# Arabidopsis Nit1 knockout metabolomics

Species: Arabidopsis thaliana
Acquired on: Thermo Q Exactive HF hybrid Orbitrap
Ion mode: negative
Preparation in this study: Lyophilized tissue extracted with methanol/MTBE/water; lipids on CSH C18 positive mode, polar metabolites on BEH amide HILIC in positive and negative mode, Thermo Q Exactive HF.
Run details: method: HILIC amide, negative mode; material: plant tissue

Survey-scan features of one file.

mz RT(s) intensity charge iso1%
350.088 82 4.2e6 - -
244.061 82 3.3e6 1 14
115.003 82 2.8e6 1 4
173.008 82 2.6e6 1 6
200.020 82 2.2e6 - -
367.078 82 2.2e6 - -
304.083 82 2.1e6 1 17
340.059 82 1.7e6 1 15
429.104 82 1.7e6 - -
288.999 82 1.7e6 - -
389.125 82 1.4e6 - -
419.135 82 1.3e6 1 22
210.008 82 1.0e6 - -
383.099 82 1.0e6 1 23
185.027 82 8.4e5 - -
187.024 82 8.0e5 - -
153.066 82 7.2e5 - -
419.075 82 7.1e5 - -
217.061 82 6.8e5 - -
116.049 82 6.5e5 - -
388.044 82 5.5e5 - -
145.013 82 5.1e5 - -
142.998 82 3.3e5 - -
157.013 82 3.2e5 - -
112.987 82 2.9e5 - -
207.051 82 2.1e6 - -
297.138 82 1.7e6 1 14
274.984 82 1.4e6 - -
446.094 82 1.2e6 - -
95.024 82 1.0e6 - -
281.140 82 9.1e5 - -
172.097 82 8.5e5 - -
161.045 82 6.6e5 - -
179.046 82 5.8e5 - -
143.034 82 5.2e5 - -
144.029 82 4.8e5 - -
373.021 82 4.4e5 - -
319.133 82 3.3e5 - -
197.022 82 3.2e5 - -
251.041 82 2.6e5 - -
743.488 83 2.8e6 1 40
741.473 83 2.6e6 1 45
205.035 83 2.5e6 1 9
245.030 83 1.1e6 1 8
745.503 83 1.1e6 1 41
281.044 83 5.4e5 - -
403.046 83 5.0e5 - -
749.535 83 4.2e5 1 42
257.067 83 3.4e5 - -
204.051 83 2.7e5 - -
61.987 83 4.6e6 - -
308.063 83 9.8e5 - -
308.026 84 4.5e5 1 10
101.023 85 1.4e6 1 5
418.099 85 1.2e6 1 17
132.867 85 1.1e6 - -
231.932 85 8.5e5 - -
111.008 85 7.6e5 1 6
719.489 85 7.1e5 1 37
295.082 85 6.2e5 1 14
391.080 85 5.8e5 1 19
73.028 85 5.5e5 - -
401.109 85 5.4e5 1 20
320.062 85 4.5e5 1 11
415.049 85 4.1e5 1 13
352.053 85 3.5e5 1 12
355.104 85 3.2e5 1 16
654.169 85 2.9e5 1 29
254.982 85 2.6e6 1 7
115.003 85 6.1e5 - -
293.044 85 3.5e5 - -
98.023 85 2.9e5 1 15
117.054 85 2.8e5 - -
231.014 85 2.8e5 - -
142.998 86 1.8e6 1 7
173.008 86 1.6e6 1 7
340.119 86 7.6e5 1 11
251.992 86 3.3e5 - -
112.987 86 3.3e5 - -
236.005 86 3.3e5 - -
279.011 86 2.6e5 - -
239.031 86 1.4e6 1 10
277.123 86 1.1e6 1 11
98.024 86 9.6e5 1 4
313.100 86 8.3e5 1 10
99.008 86 5.0e5 - -
302.027 86 4.9e5 1 8
165.022 87 5.5e5 1 7
116.927 88 7.2e5 - -
197.807 89 1.1e6 1 3
115.920 89 7.4e5 - -
113.023 89 2.8e5 - -
100.932 90 2.7e6 - -
128.034 90 2.0e6 - -
195.810 90 8.3e5 1 3
144.044 90 4.0e5 1 20
134.894 90 3.0e5 - -
178.036 90 2.4e6 1 6
144.922 90 8.2e5 - -
157.050 90 6.7e5 1 9
257.819 90 5.5e5 - -
138.055 90 3.5e5 1 10
223.022 90 3.4e5 1 8
101.933 90 3.3e5 - -
212.993 90 3.0e5 - -
133.013 90 2.6e5 - -
160.841 91 5.9e5 - -
255.822 91 5.7e5 - -
208.985 91 5.2e5 1 11
226.996 91 2.7e5 - -
144.044 91 8.5e5 1 9
165.018 91 4.5e5 1 9
210.008 91 4.1e5 1 7
173.020 92 5.3e5 1 6
173.081 92 3.6e5 1 13
99.044 93 6.1e5 1 5
143.034 93 4.7e5 1 8
61.987 94 3.0e6 - -
82.953 94 1.5e6 - -
115.003 94 1.3e6 - -
137.023 94 6.3e5 1 8
139.050 94 5.9e5 - -
84.950 94 5.7e5 - -
161.045 94 7.4e5 1 7
145.050 94 4.4e5 1 6
197.022 94 3.0e5 1 10
91.002 95 1.5e6 - -
129.018 95 9.2e5 - -
164.020 95 5.0e5 - -
132.867 96 1.0e6 - -
83.024 97 7.3e5 1 5
100.003 97 3.0e5 - -
61.987 97 3.6e6 - -
72.992 97 4.1e5 - -
235.997 97 2.7e5 - -
184.061 98 2.9e6 1 9
82.953 98 2.9e6 - -
84.950 98 1.1e6 - -
83.024 98 8.0e5 1 4
226.003 98 3.5e5 1 7
136.862 99 2.2e6 - -
180.923 99 8.6e5 - -
98.906 99 8.1e5 - -
169.833 99 7.6e5 - -
232.764 99 7.6e5 - -
167.836 99 6.7e5 - -
182.921 99 5.5e5 - -
234.761 99 5.3e5 - -
230.766 99 4.9e5 - -
155.873 99 4.5e5 - -
108.934 99 3.7e5 - -
138.859 99 3.1e5 - -
100.904 99 2.8e5 - -
223.798 99 2.6e5 1 24
175.024 99 1.6e6 1 7
171.831 99 3.9e5 - -
285.019 99 3.2e5 - -
178.017 100 3.3e5 - -
115.003 100 2.9e6 1 4
84.950 100 1.2e6 - -
267.028 100 6.9e5 1 11
73.028 100 6.0e5 - -
186.113 100 5.4e5 1 10
82.953 101 3.1e6 - -
159.065 101 1.0e6 1 8
165.030 102 3.2e5 - -
137.035 102 2.3e6 1 7
99.008 102 4.3e5 - -
93.045 102 3.2e5 - -
61.987 102 4.0e6 - -
207.051 102 1.1e6 1 7
320.078 102 6.5e5 1 17
71.013 102 6.0e5 - -
260.057 102 3.6e5 1 13
171.011 102 3.4e5 - -
197.022 102 3.1e5 - -
144.922 103 5.6e5 - -
211.988 103 3.1e5 - -
288.055 104 5.8e5 1 13
115.920 104 5.3e5 - -
101.023 104 4.6e5 - -
100.932 105 1.9e6 - -
196.025 105 1.3e6 1 10
323.135 105 3.1e5 1 16
187.061 105 2.9e5 - -
128.958 105 2.7e5 - -
152.034 105 2.7e5 1 9
279.051 105 2.6e5 1 12
179.055 106 3.1e5 - -
257.819 107 3.9e5 - -
223.036 108 8.8e5 1 9
116.927 108 4.6e5 - -
171.065 108 4.2e5 1 11
99.008 109 5.0e5 1 6
237.061 110 2.3e6 1 8
227.033 110 2.0e6 1 8
159.029 110 1.3e6 1 6
191.055 110 1.3e6 - -
219.014 110 9.4e5 - -
208.985 110 5.5e5 1 7
111.008 110 4.9e5 - -
112.984 110 4.8e5 - -
142.998 110 3.8e5 1 7
241.072 110 3.5e5 1 13
110.975 110 3.1e5 - -
141.018 110 2.9e5 1 10
255.028 110 4.4e5 1 14
255.822 110 3.8e5 - -
99.008 111 5.8e5 - -
162.838 112 5.6e5 - -
144.922 113 4.6e5 - -
183.006 113 2.6e6 1 6
110.975 113 1.4e6 - -
115.920 113 4.1e5 - -
166.050 113 3.3e5 1 11
405.169 113 3.0e5 1 28
147.029 114 3.2e6 1 6
193.035 114 3.0e6 1 7
415.198 114 1.3e6 1 23
299.090 114 7.9e5 1 16
551.178 114 4.4e5 1 25
789.263 114 3.7e5 1 37
309.119 115 2.4e6 1 15
187.860 115 7.6e5 - -
189.857 115 5.0e5 - -
128.034 115 2.1e6 - -
132.867 115 1.5e6 - -
214.880 116 1.4e6 - -
236.005 116 7.1e5 - -
432.188 116 6.2e5 1 22
216.877 116 4.7e5 - -
248.922 116 3.9e5 - -
91.002 116 1.7e6 - -
326.109 116 1.3e6 1 14
301.120 117 1.8e6 1 17
165.018 117 4.7e5 - -
221.874 117 4.3e5 - -
134.894 117 3.9e5 - -
146.965 117 4.5e6 - -
364.115 117 3.6e6 1 20
210.025 117 1.6e6 1 5
852.259 117 9.7e5 1 42
294.047 117 7.8e5 1 11
444.079 117 3.8e5 1 19
223.872 117 2.9e5 - -
381.083 117 2.7e5 - -
100.932 119 9.6e5 - -
191.019 120 2.6e5 - -
462.144 121 2.9e5 - -
463.146 122 3.0e6 1 17
360.094 122 1.5e6 1 16
460.073 122 3.4e5 - -
464.178 122 2.7e5 - -
120.034 122 2.6e5 - -
91.002 123 1.4e6 - -
345.021 123 5.5e5 - -
145.050 123 5.3e5 - -
415.198 123 4.6e5 - -
299.892 123 4.1e5 - -
155.873 123 2.7e5 - -
61.397 125 4.9e5 - -
62.586 125 4.5e5 - -
430.172 125 1.4e6 1 23
446.167 125 9.8e5 - -
151.006 125 7.1e5 - -
282.902 125 4.3e5 - -
502.157 125 3.0e5 - -
398.109 127 5.5e5 - -
282.902 128 4.8e5 - -
299.892 128 4.6e5 - -
110.975 128 4.3e5 - -
112.045 128 1.9e6 - -
446.131 128 1.1e6 1 30
112.048 128 8.8e5 - -
347.082 128 6.0e5 - -
239.092 128 5.0e5 - -
282.047 128 3.0e5 - -
157.122 128 2.9e5 - -
815.499 129 4.5e5 - -
112.296 129 3.5e5 - -
329.088 129 5.5e5 - -
346.078 131 3.9e6 - -
448.350 131 5.0e5 - -
816.503 131 3.2e5 - -
99.008 131 3.2e5 - -
147.029 131 2.0e6 - -
587.247 131 2.0e6 1 33
359.078 131 7.4e5 - -
282.902 131 4.4e5 - -
415.198 131 4.4e5 - -
159.886 132 2.6e6 - -
188.903 132 1.6e6 - -
134.864 132 4.5e5 - -
163.881 132 4.0e5 - -
186.905 133 3.6e6 - -
161.884 133 1.5e6 - -
433.191 133 1.4e6 - -
250.892 133 9.7e5 - -
89.023 133 5.5e5 - -
248.894 133 2.2e6 - -
237.036 133 1.5e6 - -
383.074 133 4.9e5 - -
381.083 133 4.5e5 - -
164.937 133 3.7e5 - -
444.079 135 5.0e5 - -
87.007 135 1.2e6 - -
62.587 135 1.1e6 - -
421.155 136 8.9e5 - -
410.167 136 7.3e5 - -
174.040 136 2.5e6 - -
448.110 136 1.2e6 - -
265.912 136 8.3e5 - -
200.019 136 6.0e5 - -
162.913 137 5.3e5 - -
84.008 137 5.3e5 - -
254.015 137 4.9e5 - -
396.105 138 3.2e6 1 21
412.082 139 5.9e5 - -
304.079 140 1.4e6 - -
424.136 142 1.2e6 - -
87.007 142 7.2e5 - -
115.920 142 5.1e5 - -
406.100 142 3.7e5 - -
446.167 142 8.8e5 - -
293.167 142 7.7e5 - -
182.045 144 1.4e6 - -
269.907 144 1.2e6 - -
161.913 145 4.2e6 - -
173.008 145 3.8e5 - -
399.105 146 1.2e6 - -
116.927 147 5.8e5 - -
360.094 147 5.0e5 - -
286.897 147 4.2e5 - -
274.120 148 4.7e6 - -
62.388 148 3.9e5 - -
480.136 148 4.5e6 1 21
175.024 148 5.7e5 - -
432.188 149 1.7e6 1 13
200.020 149 6.9e5 - -
425.069 150 4.4e6 1 14
346.078 152 1.2e6 - -
304.079 153 5.0e5 - -
195.052 153 7.0e5 - -
415.100 154 7.5e5 - -
431.192 155 4.6e5 - -
450.188 155 1.2e6 - -
112.046 156 2.6e5 - -
61.395 157 1.7e6 - -
62.561 157 3.7e5 - -
362.073 157 2.2e6 - -
432.188 157 2.0e6 - -
420.152 157 1.6e6 - -
164.937 157 4.5e5 - -
182.045 158 7.1e5 - -
303.887 159 1.0e6 - -
503.152 159 2.7e5 - -
62.588 160 1.6e6 - -
239.903 161 8.6e5 - -
241.911 162 2.1e6 - -
263.016 162 1.6e6 - -
269.907 162 1.3e6 - -
446.167 162 1.2e6 - -
265.912 162 1.1e6 - -
324.057 162 1.1e6 - -
213.916 162 8.9e5 - -
282.902 162 8.5e5 - -
248.893 162 7.7e5 - -
197.906 162 6.4e5 - -
61.420 162 4.6e5 - -
61.395 163 1.9e6 - -
62.388 164 3.5e5 - -
396.105 166 8.5e5 - -
175.024 166 3.4e6 - -
241.911 166 2.1e6 - -
415.049 166 1.1e6 - -
269.907 166 1.1e6 - -
265.912 166 1.1e6 - -
110.975 166 2.6e5 - -
103.919 168 7.8e5 - -
62.561 169 3.2e5 - -
239.904 170 1.2e6 - -
149.912 170 5.1e5 - -
385.114 173 3.7e6 - -
247.892 173 6.5e5 - -
269.907 174 1.6e6 - -
112.027 175 1.9e6 - -
112.030 175 9.6e5 - -
642.205 175 7.3e5 - -
182.045 175 5.8e5 - -
386.118 176 6.1e5 - -
345.046 176 5.5e5 - -
451.202 177 1.4e6 - -
582.184 177 6.4e5 - -
164.937 177 2.6e5 - -
62.388 178 5.7e5 - -
304.245 178 3.4e5 - -
241.892 179 3.1e5 - -
362.073 180 1.2e6 - -
61.396 180 1.9e6 - -
62.587 181 2.1e6 - -
